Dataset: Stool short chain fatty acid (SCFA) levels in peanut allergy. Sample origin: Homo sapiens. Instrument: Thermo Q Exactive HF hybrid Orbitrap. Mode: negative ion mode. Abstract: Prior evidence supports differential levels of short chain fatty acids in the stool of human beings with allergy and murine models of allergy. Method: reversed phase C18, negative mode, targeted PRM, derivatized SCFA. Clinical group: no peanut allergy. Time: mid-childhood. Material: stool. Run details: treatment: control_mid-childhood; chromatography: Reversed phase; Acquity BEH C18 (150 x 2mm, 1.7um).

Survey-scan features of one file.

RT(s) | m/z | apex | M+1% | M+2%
374 | 301.1287 | 6.1e3 | - | -
374 | 179.0338 | 1.0e4 | - | -
374 | 261.8504 | 8.4e3 | - | -
374 | 199.0015 | 7.1e3 | - | -
374 | 183.9134 | 6.8e3 | - | -
374 | 384.8743 | 6.8e3 | - | -
374 | 279.0729 | 6.1e3 | - | -
374 | 187.8877 | 6.1e3 | - | -
374 | 355.9557 | 2.1e4 | - | -
374 | 295.8811 | 8.4e3 | - | -
374 | 170.8321 | 1.4e4 | - | -
374 | 325.0548 | 1.2e4 | - | -
374 | 258.0647 | 8.1e3 | - | -
374 | 381.9323 | 7.1e3 | - | -
375 | 197.8069 | 7.5e3 | - | -
375 | 215.0665 | 6.0e3 | - | -
375 | 175.0600 | 7.0e3 | - | -
375 | 291.8740 | 5.9e3 | - | -
375 | 245.8924 | 7.1e3 | - | -
375 | 250.9150 | 6.1e3 | - | -
375 | 373.1684 | 6.0e3 | - | -
375 | 218.9694 | 9.6e3 | - | -
375 | 380.8719 | 6.0e3 | - | -
375 | 345.8636 | 5.9e3 | - | -
376 | 314.9234 | 1.0e4 | - | -
376 | 274.9598 | 6.8e3 | - | -
376 | 326.8790 | 6.0e3 | - | -
376 | 269.0485 | 6.0e3 | - | -
377 | 383.8508 | 6.6e3 | - | -
377 | 464.8684 | 6.2e3 | - | -
377 | 318.9515 | 6.1e3 | - | -
377 | 174.9134 | 1.7e4 | - | -
377 | 163.0388 | 6.9e3 | - | -
377 | 488.8279 | 6.4e3 | - | -
377 | 432.8644 | 6.0e3 | - | -
377 | 294.1283 | 2.3e4 | - | -
377 | 296.0882 | 1.8e4 | - | -
377 | 291.1093 | 1.2e4 | - | -
377 | 437.8478 | 7.5e3 | - | -
377 | 366.9300 | 7.5e3 | - | -
377 | 308.9114 | 6.3e3 | - | -
377 | 168.9471 | 6.3e3 | - | -
378 | 320.1173 | 2.0e4 | - | -
378 | 234.1573 | 7.8e3 | - | -
378 | 181.0165 | 7.2e3 | - | -
378 | 209.0116 | 7.1e3 | - | -
378 | 264.0621 | 7.1e3 | - | -
378 | 231.8625 | 6.1e3 | - | -
378 | 284.9154 | 6.5e3 | - | -
378 | 433.8359 | 6.5e3 | - | -
379 | 287.0782 | 9.9e3 | - | -
379 | 323.0992 | 8.5e3 | - | -
379 | 204.8919 | 7.2e3 | - | -
379 | 282.9492 | 6.8e3 | - | -
379 | 245.8924 | 6.7e3 | - | -
379 | 174.9964 | 1.6e4 | - | -
379 | 235.9907 | 7.4e3 | - | -
379 | 382.1918 | 7.1e3 | - | -
379 | 368.9187 | 6.0e3 | - | -
379 | 312.9348 | 6.7e3 | - | -
379 | 192.9700 | 6.2e3 | - | -
379 | 313.8800 | 5.9e3 | - | -
380 | 317.9214 | 7.4e3 | - | -
380 | 173.0444 | 6.1e3 | - | -
380 | 322.8925 | 6.0e3 | - | -
380 | 373.1322 | 6.8e3 | - | -
380 | 200.9971 | 6.4e3 | - | -
380 | 282.0726 | 1.9e4 | - | -
380 | 279.9541 | 7.5e3 | - | -
380 | 174.0841 | 7.1e3 | - | -
380 | 342.1049 | 1.0e4 | - | -
380 | 299.0952 | 8.7e3 | - | -
380 | 166.0133 | 6.3e3 | - | -
381 | 202.9600 | 9.0e3 | - | -
381 | 183.0652 | 6.8e3 | - | -
381 | 398.8860 | 5.9e3 | - | -
381 | 369.8604 | 5.9e3 | - | -
381 | 168.9475 | 7.1e3 | - | -
381 | 196.9209 | 6.8e3 | - | -
381 | 307.8554 | 6.6e3 | - | -
382 | 337.1149 | 9.8e3 | - | -
382 | 269.0848 | 9.3e3 | - | -
382 | 291.8740 | 7.0e3 | - | -
382 | 359.1529 | 6.3e3 | - | -
382 | 284.9553 | 6.2e3 | - | -
382 | 219.9492 | 6.0e3 | - | -
382 | 217.0709 | 6.1e3 | - | -
382 | 191.9297 | 5.9e3 | - | -
383 | 189.8697 | 1.1e4 | - | -
383 | 444.8904 | 6.5e3 | - | -
383 | 259.8156 | 5.9e3 | - | -
383 | 352.9115 | 8.5e3 | - | -
383 | 198.9217 | 6.8e3 | - | -
383 | 163.0388 | 6.8e3 | - | -
383 | 234.1573 | 6.4e3 | - | -
383 | 295.8812 | 6.3e3 | - | -
383 | 252.0256 | 6.0e3 | - | -
384 | 159.9806 | 7.6e3 | - | -
384 | 244.9847 | 6.8e3 | - | -
384 | 231.8625 | 6.2e3 | - | -
384 | 369.9050 | 1.0e4 | - | -
384 | 287.9052 | 7.1e3 | - | -
384 | 168.9475 | 7.0e3 | - | -
384 | 196.8936 | 6.2e3 | - | -
384 | 233.9174 | 6.0e3 | - | -
384 | 354.9567 | 6.0e3 | - | -
384 | 301.9052 | 6.0e3 | - | -
384 | 238.8704 | 6.1e3 | - | -
384 | 318.9516 | 5.9e3 | - | -
384 | 159.9640 | 6.5e3 | - | -
385 | 199.0015 | 8.3e3 | - | -
385 | 207.9751 | 6.7e3 | - | -
385 | 368.9187 | 6.4e3 | - | -
385 | 280.9376 | 6.1e3 | - | -
385 | 209.0116 | 6.0e3 | - | -
385 | 343.8930 | 8.6e3 | - | -
385 | 384.8744 | 6.6e3 | - | -
385 | 220.9231 | 5.9e3 | - | -
385 | 215.0665 | 6.6e3 | - | -
385 | 268.9202 | 6.1e3 | - | -
385 | 191.1439 | 9.1e3 | - | -
385 | 324.9420 | 7.7e3 | - | -
385 | 279.9541 | 5.9e3 | - | -
386 | 387.8757 | 6.6e3 | - | -
386 | 259.9088 | 6.4e3 | - | -
386 | 452.8713 | 7.1e3 | - | -
386 | 214.1440 | 6.2e3 | - | -
386 | 352.8727 | 6.1e3 | - | -
386 | 261.0351 | 6.1e3 | - | -
386 | 181.0159 | 1.0e4 | - | -
386 | 307.0616 | 8.3e3 | - | -
386 | 390.8738 | 7.5e3 | - | -
386 | 411.8542 | 7.1e3 | - | -
387 | 239.0530 | 1.9e4 | - | -
387 | 222.9187 | 7.6e3 | - | -
387 | 323.8999 | 6.9e3 | - | -
387 | 197.8070 | 6.5e3 | - | -
387 | 164.0453 | 6.8e3 | - | -
387 | 357.1373 | 6.4e3 | - | -
387 | 360.0446 | 9.6e3 | - | -
387 | 183.9134 | 9.0e3 | - | -
387 | 259.0131 | 7.2e3 | - | -
387 | 180.9287 | 1.1e4 | - | -
387 | 286.0831 | 6.7e3 | - | -
388 | 273.1340 | 7.0e3 | - | -
388 | 352.9116 | 6.9e3 | - | -
388 | 231.1230 | 8.5e3 | - | -
388 | 430.9277 | 6.4e3 | - | -
388 | 373.1321 | 6.4e3 | - | -
388 | 371.1528 | 6.0e3 | - | -
389 | 362.9504 | 2.3e4 | - | -
389 | 265.0594 | 9.0e3 | - | -
389 | 426.8476 | 8.5e3 | - | -
389 | 470.8854 | 6.3e3 | - | -
389 | 174.9966 | 1.6e4 | - | -
389 | 400.0368 | 1.0e4 | - | -
389 | 361.9610 | 8.7e3 | - | -
389 | 247.8895 | 7.8e3 | - | -
389 | 155.8729 | 6.6e3 | - | -
389 | 300.0387 | 1.9e4 | - | -
389 | 323.0991 | 1.3e4 | - | -
389 | 314.8732 | 8.0e3 | - | -
389 | 259.1182 | 7.7e3 | - | -
389 | 369.8604 | 6.8e3 | - | -
389 | 307.8555 | 6.2e3 | - | -
390 | 173.0444 | 7.3e3 | - | -
390 | 444.8904 | 7.0e3 | - | -
390 | 192.9700 | 6.5e3 | - | -
390 | 236.9357 | 6.3e3 | - | -
390 | 219.9493 | 6.2e3 | - | -
390 | 373.9045 | 6.1e3 | - | -
390 | 188.8865 | 6.3e3 | - | -
390 | 384.8930 | 8.7e3 | - | -
390 | 321.9419 | 6.1e3 | - | -
391 | 313.8800 | 6.0e3 | - | -
391 | 282.9492 | 5.9e3 | - | -
391 | 252.0983 | 1.1e4 | - | -
391 | 383.8508 | 6.7e3 | - | -
391 | 345.8636 | 6.3e3 | - | -
391 | 174.9972 | 9.6e3 | - | -
391 | 168.9474 | 8.2e3 | - | -
391 | 238.8703 | 7.1e3 | - | -
391 | 307.0617 | 6.5e3 | - | -
391 | 172.8668 | 6.2e3 | - | -
391 | 308.9114 | 6.0e3 | - | -
391 | 175.0600 | 7.6e3 | - | -
392 | 387.8757 | 6.3e3 | - | -
392 | 181.0165 | 5.9e3 | - | -
392 | 388.8733 | 7.6e3 | - | -
392 | 291.1094 | 1.3e4 | - | -
393 | 206.0562 | 1.2e4 | - | -
393 | 380.8720 | 6.0e3 | - | -
393 | 352.8727 | 6.0e3 | - | -
393 | 235.9886 | 6.0e3 | - | -
393 | 362.8741 | 1.1e4 | - | -
393 | 326.8790 | 8.3e3 | - | -
393 | 258.1059 | 6.6e3 | - | -
393 | 307.8555 | 6.4e3 | - | -
393 | 179.0338 | 1.1e4 | - | -
393 | 242.8749 | 7.5e3 | - | -
